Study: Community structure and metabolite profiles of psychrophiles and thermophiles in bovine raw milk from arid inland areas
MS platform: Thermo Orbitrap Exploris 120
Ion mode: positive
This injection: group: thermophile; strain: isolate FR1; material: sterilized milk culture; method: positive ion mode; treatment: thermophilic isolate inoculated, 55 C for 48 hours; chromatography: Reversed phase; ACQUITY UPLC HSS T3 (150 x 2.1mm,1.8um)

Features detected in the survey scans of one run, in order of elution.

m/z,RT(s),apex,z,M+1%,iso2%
741.525,392,1.0e5,-,-,-
591.374,392,5.6e5,1,30,-
527.878,392,5.0e5,2,58,-
753.500,392,4.4e5,1,43,-
635.436,392,4.0e5,-,-,-
519.365,392,2.7e5,-,-,-
410.805,392,1.7e5,-,-,-
553.512,392,1.1e5,-,-,-
201.164,392,3.2e5,-,-,-
506.366,392,2.3e5,-,-,-
473.310,392,2.1e5,-,-,-
295.228,392,2.0e5,-,-,-
507.015,392,1.8e5,-,-,-
677.452,392,1.4e5,-,-,-
539.166,392,1.1e5,-,-,-
822.607,392,1.1e5,-,-,-
547.347,393,7.5e5,1,28,-
820.601,393,7.2e5,-,-,-
119.086,393,6.1e5,-,-,-
709.474,393,5.5e5,1,59,-
474.435,393,3.9e5,-,-,-
503.356,393,3.4e5,-,-,-
386.401,393,2.9e5,-,-,-
622.939,393,2.5e5,2,77,-
826.560,393,1.8e5,-,-,-
599.405,393,1.5e5,-,-,-
262.181,393,1.0e5,-,-,-
503.321,393,7.2e5,1,32,-
421.796,393,4.5e5,2,56,-
545.151,393,2.5e5,-,-,-
273.079,393,2.1e5,-,-,-
437.312,393,1.7e5,-,-,-
229.159,393,1.6e5,-,-,-
325.217,393,1.5e5,-,-,-
530.857,393,1.5e5,-,-,-
413.283,393,1.4e5,-,-,-
481.339,393,1.4e5,-,-,-
727.467,393,1.3e5,-,-,-
100.510,393,1.3e5,-,-,-
409.384,393,1.3e5,-,-,-
366.286,393,4.6e5,-,-,-
407.187,393,4.1e5,-,-,-
519.835,393,2.4e5,-,-,-
687.498,393,2.3e5,-,-,-
658.420,393,2.0e5,-,-,-
521.690,393,1.9e5,-,-,-
209.154,393,1.2e5,-,-,-
147.117,393,1.1e5,-,-,-
298.275,393,1.0e5,-,-,-
410.313,394,6.6e5,-,-,-
498.401,394,5.7e5,1,27,-
354.411,394,4.7e5,-,-,-
424.273,394,3.2e5,-,-,-
821.607,394,3.0e5,-,-,-
656.946,394,2.5e5,-,-,-
363.698,394,1.8e5,-,-,-
212.054,394,1.7e5,-,-,-
161.133,394,1.3e5,-,-,-
393.286,394,1.2e5,-,-,-
717.447,394,1.2e5,-,-,-
585.400,394,1.1e5,-,-,-
475.438,394,1.0e5,-,-,-
631.954,394,5.5e5,2,48,-
825.557,394,3.5e5,-,-,-
666.448,394,2.3e5,-,-,-
751.003,394,2.1e5,2,108,-
429.283,394,2.0e5,-,-,-
749.027,394,1.9e5,-,-,-
506.680,394,1.8e5,-,-,-
643.464,394,1.7e5,-,-,-
604.909,394,1.2e5,-,-,-
447.101,394,1.1e5,-,-,-
584.730,394,2.1e5,-,-,-
761.590,394,1.6e5,-,-,-
614.927,394,1.5e5,-,-,-
878.404,394,6.7e5,1,48,-
316.286,394,5.7e5,1,26,-
519.334,394,3.9e5,-,-,-
508.343,394,2.5e5,-,-,-
497.351,394,2.4e5,2,67,-
453.336,394,1.6e5,-,-,-
648.103,394,1.3e5,-,-,-
195.102,394,1.2e5,-,-,-
481.463,394,1.2e5,-,-,-
583.078,394,1.2e5,-,-,-
230.141,394,1.2e5,-,-,-
665.629,394,1.1e5,-,-,-
437.348,394,1.0e5,-,-,-
517.357,395,6.5e5,2,45,-
777.579,395,3.4e5,-,-,-
906.437,395,1.7e5,-,-,-
306.280,395,1.7e5,-,-,-
601.519,395,1.5e5,-,-,-
621.421,395,7.4e5,1,32,-
599.438,395,2.1e5,-,-,-
254.588,395,1.9e5,-,-,-
636.909,395,1.8e5,-,-,-
585.064,395,1.6e5,-,-,-
395.211,395,1.3e5,-,-,-
454.375,395,4.1e5,-,-,-
361.169,395,2.8e5,-,-,-
515.381,395,2.4e5,-,-,-
191.180,395,1.8e5,-,-,-
816.704,395,1.7e5,-,-,-
111.520,395,1.3e5,-,-,-
662.779,395,1.1e5,-,-,-
123.965,395,1.1e5,-,-,-
747.609,395,1.1e5,-,-,-
728.989,396,3.1e5,-,-,-
592.413,396,2.5e5,2,49,-
555.412,396,2.1e5,-,-,-
742.539,396,1.3e5,-,-,-
700.499,396,1.2e5,-,-,-
776.575,396,6.7e5,-,-,-
100.174,396,5.3e5,-,-,-
634.432,396,5.3e5,2,44,-
505.865,396,4.2e5,-,-,-
781.529,396,3.9e5,-,-,-
459.330,396,3.9e5,-,-,-
100.285,396,3.1e5,-,-,-
255.233,396,1.5e5,-,-,-
602.430,396,1.3e5,-,-,-
727.014,396,3.0e5,-,-,-
258.243,396,2.8e5,-,-,-
271.243,396,1.8e5,-,-,-
197.154,396,1.6e5,-,-,-
193.159,396,1.6e5,-,-,-
625.416,396,1.3e5,-,-,-
486.329,396,2.3e5,-,-,-
410.349,396,1.7e5,-,-,-
556.444,396,1.4e5,-,-,-
614.394,397,3.0e5,-,-,-
851.614,397,2.6e5,-,-,-
277.217,397,1.4e5,-,-,-
262.145,397,1.2e5,-,-,-
538.540,397,1.2e5,-,-,-
277.181,397,3.9e5,-,-,-
726.513,397,3.3e5,-,-,-
511.385,397,2.7e5,-,-,-
570.054,397,2.0e5,3,137,-
568.737,397,1.7e5,-,-,-
584.729,397,1.5e5,-,-,-
343.155,397,5.1e5,-,-,-
497.321,397,3.5e5,-,-,-
729.492,397,3.1e5,-,-,-
370.333,397,2.3e5,-,-,-
603.404,397,2.0e5,-,-,-
438.381,397,1.3e5,-,-,-
359.242,397,1.2e5,-,-,-
717.446,397,1.1e5,-,-,-
564.345,398,7.7e5,1,31,-
346.311,398,5.1e5,1,35,-
483.852,398,4.7e5,-,-,-
388.213,398,4.0e5,1,26,-
467.359,398,3.0e5,-,-,-
415.304,398,2.8e5,-,-,-
609.404,398,2.5e5,-,-,-
526.433,398,1.7e5,-,-,-
360.182,398,1.5e5,-,-,-
105.034,398,1.1e5,-,-,-
221.154,398,5.1e5,-,-,-
100.285,398,3.5e5,-,-,-
423.333,398,3.4e5,-,-,-
581.369,398,3.0e5,-,-,-
555.379,398,2.5e5,-,-,-
392.315,398,2.2e5,-,-,-
570.901,398,1.7e5,-,-,-
388.395,398,1.5e5,-,-,-
850.425,398,1.5e5,-,-,-
695.985,398,1.3e5,-,-,-
239.150,398,1.3e5,-,-,-
299.259,398,1.1e5,-,-,-
600.926,398,2.6e5,-,-,-
468.391,398,2.1e5,-,-,-
480.274,398,2.0e5,-,-,-
521.119,398,1.9e5,-,-,-
100.174,398,6.2e5,-,-,-
665.499,398,3.8e5,1,47,-
687.479,398,3.8e5,-,-,-
475.340,398,2.1e5,2,43,-
399.252,399,4.3e5,-,-,-
497.822,399,2.5e5,-,-,-
648.437,399,1.9e5,-,-,-
291.254,399,1.6e5,-,-,-
614.896,399,1.6e5,-,-,-
262.181,399,1.2e5,-,-,-
213.114,399,1.1e5,-,-,-
676.496,399,1.1e5,-,-,-
706.976,399,4.9e5,2,63,-
379.307,399,4.9e5,-,-,-
502.346,399,4.5e5,-,-,-
458.292,399,4.5e5,-,-,-
704.495,399,4.2e5,2,76,-
289.253,399,3.2e5,-,-,-
784.582,399,2.3e5,-,-,-
380.339,399,2.3e5,-,-,-
851.415,399,2.3e5,-,-,-
424.365,399,2.2e5,-,-,-
484.353,399,2.2e5,-,-,-
579.414,399,2.0e5,-,-,-
556.047,399,1.6e5,-,-,-
302.270,399,1.4e5,-,-,-
481.463,399,1.3e5,-,-,-
679.619,399,1.1e5,-,-,-
313.236,399,4.8e5,-,-,-
394.330,399,3.0e5,-,-,-
396.421,399,2.8e5,-,-,-
707.980,399,2.0e5,-,-,-
474.315,399,1.9e5,-,-,-
764.523,399,1.8e5,-,-,-
312.318,399,1.7e5,-,-,-
114.066,399,1.6e5,-,-,-
966.697,399,1.5e5,-,-,-
308.281,399,1.5e5,-,-,-
730.540,399,1.4e5,-,-,-
102.128,399,1.1e5,-,-,-
391.190,400,7.4e5,1,24,-
479.270,400,5.7e5,-,-,-
372.349,400,3.5e5,-,-,-
348.291,400,2.7e5,-,-,-
601.427,400,2.3e5,-,-,-
581.892,400,1.9e5,-,-,-
751.404,400,1.8e5,-,-,-
539.051,400,1.6e5,-,-,-
620.404,400,1.3e5,-,-,-
486.831,400,1.3e5,-,-,-
632.111,400,1.2e5,-,-,-
964.442,400,5.6e5,1,52,-
590.908,400,2.9e5,-,-,-
633.427,400,2.2e5,-,-,-
969.397,400,6.1e5,1,58,-
733.553,400,2.8e5,-,-,-
461.839,400,2.7e5,2,65,-
559.519,400,2.3e5,-,-,-
721.510,400,1.9e5,-,-,-
182.191,400,1.6e5,-,-,-
916.712,400,1.2e5,-,-,-
371.278,400,1.0e5,-,-,-
470.352,400,7.1e5,-,-,-
644.496,400,5.5e5,-,-,-
578.913,400,3.5e5,-,-,-
554.444,400,2.7e5,-,-,-
542.355,400,1.8e5,-,-,-
557.365,400,1.3e5,-,-,-
592.381,401,3.2e5,-,-,-
555.713,401,2.2e5,-,-,-
473.833,401,1.7e5,-,-,-
852.407,401,1.5e5,-,-,-
602.427,401,1.3e5,-,-,-
850.625,401,1.3e5,-,-,-
544.547,401,1.2e5,-,-,-
347.129,401,1.2e5,-,-,-
384.421,401,1.2e5,-,-,-
443.336,401,1.1e5,-,-,-
732.549,401,6.4e5,-,-,-
468.443,401,3.5e5,-,-,-
737.505,401,3.4e5,1,74,-
541.038,401,3.1e5,-,-,-
649.451,401,2.7e5,-,-,-
581.391,401,2.3e5,-,-,-
382.442,401,2.1e5,-,-,-
226.181,401,1.5e5,-,-,-
145.986,401,1.0e5,-,-,-
381.207,401,7.3e5,1,30,-
922.671,401,2.4e5,-,-,-
618.752,401,1.9e5,-,-,-
152.995,401,1.2e5,-,-,-
266.249,402,6.8e5,-,-,-
172.957,402,1.9e5,-,-,-
375.253,402,1.2e5,-,-,-
130.534,402,1.1e5,-,-,-
684.963,402,6.5e5,1,30,-
565.915,402,4.7e5,-,-,-
470.854,402,4.1e5,-,-,-
475.307,402,3.0e5,2,65,-
588.430,402,2.7e5,-,-,-
374.249,402,2.6e5,-,-,-
687.943,402,2.0e5,-,-,-
111.521,402,1.8e5,-,-,-
799.560,402,1.7e5,2,94,-
673.972,402,1.6e5,-,-,-
542.689,402,1.5e5,-,-,-
103.956,402,1.2e5,-,-,-
605.242,402,1.1e5,-,-,-
682.988,402,4.0e5,-,-,-
551.300,402,3.3e5,-,-,-
619.086,402,1.8e5,-,-,-
481.463,402,1.4e5,-,-,-
917.720,402,1.2e5,-,-,-
628.502,402,1.1e5,-,-,-
556.899,402,3.2e5,-,-,-
464.317,402,1.8e5,-,-,-
255.233,402,1.8e5,-,-,-
647.460,402,1.3e5,-,-,-
267.252,402,1.1e5,-,-,-
100.285,403,6.1e5,-,-,-
863.226,403,1.2e5,-,-,-
568.392,403,6.2e5,-,-,-
743.421,403,6.1e5,1,39,-
570.368,403,3.8e5,-,-,-
297.083,403,2.7e5,-,-,-
371.102,403,2.5e5,-,-,-
389.113,403,2.4e5,-,-,-
526.028,403,2.3e5,-,-,-
248.148,403,2.3e5,-,-,-
601.473,403,2.1e5,-,-,-
129.019,403,2.0e5,-,-,-
645.499,403,2.0e5,-,-,-
777.546,403,1.7e5,-,-,-
158.154,403,1.5e5,-,-,-
536.391,403,1.3e5,-,-,-
185.081,403,4.5e5,-,-,-
473.331,403,4.4e5,-,-,-
262.217,403,4.3e5,-,-,-
279.233,403,3.6e5,-,-,-
540.703,403,2.3e5,-,-,-
363.698,403,2.3e5,-,-,-
104.107,403,1.8e5,-,-,-
852.014,403,1.8e5,-,-,-
223.064,403,1.5e5,-,-,-
747.610,403,1.4e5,-,-,-
662.950,404,6.0e5,-,-,-
297.243,404,2.6e5,-,-,-
605.425,404,2.6e5,-,-,-
656.441,404,2.0e5,-,-,-
600.470,404,5.0e5,-,-,-
683.491,404,2.9e5,-,-,-
557.401,404,2.6e5,-,-,-
728.568,404,2.0e5,-,-,-
177.164,404,1.8e5,-,-,-
790.630,404,1.6e5,-,-,-
547.382,404,1.5e5,-,-,-
343.287,404,1.5e5,-,-,-
548.887,404,1.3e5,-,-,-
450.817,404,4.4e5,-,-,-
850.824,404,1.7e5,-,-,-
376.322,404,1.7e5,-,-,-
661.475,404,1.6e5,-,-,-
161.133,404,1.4e5,-,-,-
519.140,405,3.5e5,1,50,-
688.524,405,3.1e5,-,-,-
439.825,405,2.4e5,-,-,-
847.220,405,1.6e5,-,-,-
431.313,405,1.3e5,-,-,-
699.494,405,4.5e5,-,-,-
760.587,405,3.5e5,-,-,-
915.707,405,2.2e5,-,-,-
742.539,405,1.5e5,-,-,-
589.521,405,1.5e5,-,-,-
850.546,405,1.5e5,-,-,-
689.201,405,1.4e5,-,-,-
616.568,405,1.4e5,-,-,-
778.049,405,1.3e5,-,-,-
646.615,405,1.3e5,-,-,-
665.929,405,1.3e5,-,-,-
538.540,405,1.2e5,-,-,-
100.397,405,2.5e5,-,-,-
801.687,405,2.5e5,1,65,-
667.785,405,2.0e5,3,65,-
651.959,405,1.9e5,-,-,-
614.894,405,1.9e5,-,-,-
346.275,405,1.7e5,-,-,-
660.473,406,5.4e5,2,72,-
556.443,406,5.2e5,1,38,-
757.560,406,4.7e5,-,-,-
453.294,406,2.4e5,-,-,-
693.479,406,2.0e5,-,-,-
788.673,406,1.9e5,-,-,-
206.167,406,1.8e5,-,-,-
556.531,406,1.6e5,-,-,-
602.425,406,1.5e5,3,115,-
123.965,406,1.4e5,-,-,-
396.372,406,1.3e5,-,-,-
800.618,406,1.3e5,-,-,-
116.071,406,1.2e5,-,-,-
715.513,406,6.3e5,-,-,-
228.583,406,3.3e5,-,-,-
303.007,406,2.9e5,-,-,-
755.534,406,2.9e5,-,-,-
589.401,406,2.8e5,3,58,-
883.594,406,2.1e5,-,-,-
407.348,406,1.9e5,-,-,-
879.647,406,1.9e5,-,-,-
217.991,406,1.6e5,-,-,-
498.268,406,1.6e5,-,-,-
676.494,406,1.5e5,-,-,-
669.102,406,1.5e5,-,-,-
501.429,406,1.4e5,-,-,-
338.356,406,1.2e5,-,-,-
244.207,406,5.9e5,-,-,-
445.196,406,3.2e5,-,-,-
298.275,406,2.3e5,-,-,-
269.248,406,2.2e5,-,-,-
578.524,406,1.9e5,-,-,-
785.664,406,1.6e5,-,-,-
223.097,406,1.5e5,-,-,-
152.007,406,4.7e5,-,-,-
274.053,406,3.4e5,-,-,-
104.107,406,3.2e5,-,-,-
190.050,406,2.8e5,-,-,-
